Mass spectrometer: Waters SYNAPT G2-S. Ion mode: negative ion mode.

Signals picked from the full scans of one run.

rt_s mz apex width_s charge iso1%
411 366.196 4.4e2 6 - -
411 283.155 3.6e2 25 - -
411 294.134 2.8e2 11 - -
411 461.182 2.8e2 14 - -
412 242.140 3.7e3 7 - -
412 402.171 1.2e3 6 - -
412 955.453 1.2e3 15 1 49
412 264.125 9.8e2 4 - -
412 375.016 8.5e2 7 - -
412 551.251 7.7e2 3 - -
412 392.992 5.7e2 8 - -
412 472.983 5.4e2 7 - -
412 400.180 4.9e2 7 - -
412 169.123 4.7e2 11 - -
412 514.071 3.9e2 14 - -
412 527.033 3.8e2 27 - -
413 283.118 2.0e3 17 1 17
413 327.109 1.5e3 13 1 19
413 307.119 8.3e2 9 - -
413 367.140 8.1e2 11 - -
413 350.008 7.4e2 8 - -
413 429.248 6.8e2 8 - -
413 368.154 5.3e2 7 - -
413 427.234 4.8e2 5 - -
413 287.149 4.1e2 4 - -
413 425.217 3.2e2 10 - -
413 367.012 2.4e2 8 - -
413 260.990 2.3e2 12 - -
414 275.006 1.9e3 10 - -
414 367.050 1.3e3 15 - -
414 300.125 1.2e3 4 - -
414 327.218 9.1e2 11 - -
414 357.171 7.0e2 7 - -
414 419.230 6.2e2 6 - -
414 368.147 5.8e2 7 - -
414 377.176 5.1e2 8 - -
414 436.073 4.8e2 5 - -
414 500.228 4.6e2 24 - -
414 265.149 4.4e2 15 - -
414 358.171 4.1e2 16 - -
414 239.165 4.0e2 15 - -
414 666.316 3.5e2 9 - -
414 414.090 2.5e2 4 - -
415 267.066 2.7e3 3 - -
415 271.155 1.2e3 6 - -
415 955.459 8.7e2 12 1 52
415 351.109 6.9e2 11 - -
415 463.201 5.3e2 8 - -
415 449.222 4.7e2 11 - -
415 281.176 3.4e2 7 - -
415 384.109 3.0e2 8 - -
415 195.139 2.6e2 9 - -
415 309.172 2.5e2 17 - -
416 266.139 3.2e3 5 - -
416 319.177 2.3e3 5 - -
416 456.170 2.0e3 9 1 39
416 397.060 1.8e3 8 - -
416 345.156 1.3e3 5 - -
416 229.144 7.9e2 7 - -
416 431.230 4.7e2 7 - -
416 391.198 2.5e2 5 - -
416 245.048 2.5e2 10 - -
416 418.228 2.3e2 15 - -
418 279.124 1.6e3 15 1 22
418 299.096 1.5e3 9 - -
418 381.192 1.1e3 6 - -
418 544.297 1.1e3 7 1 28
418 193.035 8.5e2 5 - -
418 497.075 5.6e2 24 1 33
418 113.024 3.8e2 12 - -
418 259.029 3.7e2 9 - -
418 222.150 3.6e2 6 - -
418 341.198 2.9e2 17 - -
419 408.185 1.5e3 6 - -
419 241.017 7.6e2 12 - -
419 215.128 6.6e2 7 - -
419 407.172 5.1e2 12 - -
419 276.126 4.7e2 8 - -
419 390.196 3.5e2 13 - -
419 500.727 2.8e2 12 - -
419 158.090 2.3e2 12 - -
420 356.155 8.6e2 7 - -
420 380.993 4.7e2 7 - -
420 287.044 2.7e2 13 - -
421 443.229 9.5e2 3 - -
421 279.161 7.8e2 3 - -
421 174.956 7.4e2 11 - -
421 369.156 5.1e2 7 - -
421 249.113 4.8e2 10 - -
421 241.146 3.9e2 9 - -
421 602.230 3.8e2 21 - -
421 191.076 2.9e2 13 - -
421 354.138 2.8e2 7 - -
421 297.115 2.6e2 10 - -
421 281.105 2.5e2 8 - -
422 164.071 9.7e2 27 - -
422 301.166 7.9e2 4 - -
422 527.042 5.0e2 11 1 31
422 265.107 3.5e2 9 - -
422 383.207 3.4e2 36 - -
422 365.032 3.1e2 11 - -
422 147.045 2.7e2 42 - -
422 311.154 2.6e2 10 - -
422 277.036 2.5e2 7 - -
422 413.183 2.4e2 7 - -
423 157.087 2.3e3 11 - -
423 238.145 2.0e3 6 - -
423 237.151 9.5e2 5 - -
423 347.166 7.9e2 6 1 24
423 317.070 6.4e2 8 - -
423 353.198 5.1e2 5 - -
423 293.139 4.6e2 8 - -
423 471.085 3.0e2 12 - -
424 223.170 9.4e2 3 - -
424 380.178 7.7e2 9 - -
424 393.156 6.4e2 6 - -
424 387.166 6.2e2 9 - -
424 327.091 3.8e2 9 - -
424 310.107 3.4e2 9 - -
424 535.053 3.1e2 12 - -
424 367.179 3.0e2 7 - -
424 388.179 2.6e2 7 - -
424 346.987 2.4e2 8 - -
425 549.235 2.3e3 3 1 29
425 359.186 1.9e3 8 1 20
425 281.140 8.5e2 4 - -
425 278.144 5.4e2 5 - -
425 515.076 2.5e2 34 - -
425 529.286 2.5e2 19 - -
425 338.039 2.4e2 14 - -
426 365.164 2.0e3 6 - -
426 513.071 1.9e3 68 - -
426 262.108 1.0e3 6 - -
426 252.125 6.4e2 10 - -
426 381.029 5.1e2 19 - -
426 371.172 2.8e2 9 - -
426 401.081 2.4e2 7 - -
426 375.158 2.2e2 9 - -
426 575.084 2.2e2 11 - -
427 376.998 2.8e3 8 1 20
427 233.094 1.6e3 11 1 16
427 250.144 1.4e3 12 - -
427 441.213 1.1e3 5 - -
427 268.156 1.1e3 6 - -
427 297.041 8.8e2 8 - -
427 353.036 6.0e2 8 - -
427 395.139 5.4e2 8 - -
427 263.128 5.3e2 11 - -
427 554.108 4.3e2 16 - -
427 395.008 3.7e2 20 - -
427 366.001 2.8e2 10 - -
428 334.127 3.4e3 5 - -
428 270.171 3.1e3 6 - -
428 250.146 1.7e3 7 1 15
428 319.122 1.1e3 15 1 34
428 351.055 8.4e2 9 - -
428 116.035 5.0e2 6 - -
428 291.036 3.7e2 5 - -
428 345.136 3.6e2 17 - -
428 228.009 2.4e2 13 - -
430 427.070 3.3e3 7 1 22
430 275.005 3.2e3 11 1 22
430 264.124 2.8e3 7 - -
430 394.195 1.3e3 6 - -
430 411.202 1.1e3 4 - -
430 308.126 7.5e2 5 - -
430 329.234 7.5e2 6 - -
430 365.197 7.0e2 11 - -
430 263.092 5.2e2 5 - -
430 619.313 4.4e2 9 - -
430 257.012 4.4e2 18 - -
430 343.085 3.6e2 9 - -
430 346.169 3.4e2 12 - -
430 296.617 2.7e2 5 - -
430 267.030 2.5e2 10 - -
431 295.155 2.2e3 6 - -
431 349.038 1.9e3 7 1 14
431 226.145 1.0e3 6 - -
431 361.002 1.0e3 7 - -
431 289.021 8.1e2 8 - -
431 370.170 7.1e2 10 - -
431 514.074 5.8e2 39 - -
431 278.025 4.0e2 10 - -
431 337.164 3.8e2 4 - -
431 281.044 3.8e2 7 - -
431 224.047 3.3e2 11 - -
432 238.145 1.6e3 5 - -
432 268.037 1.3e3 9 - -
432 425.182 1.2e3 7 1 30
432 269.081 4.7e2 7 - -
432 573.129 4.1e2 18 - -
432 195.046 3.9e2 18 - -
432 499.220 3.9e2 12 - -
432 666.319 3.6e2 14 - -
432 197.065 3.2e2 13 - -
433 525.035 3.6e3 57 - -
433 345.191 4.3e2 4 - -
433 582.274 3.4e2 7 - -
433 620.312 3.0e2 6 - -
433 239.035 2.9e2 11 - -
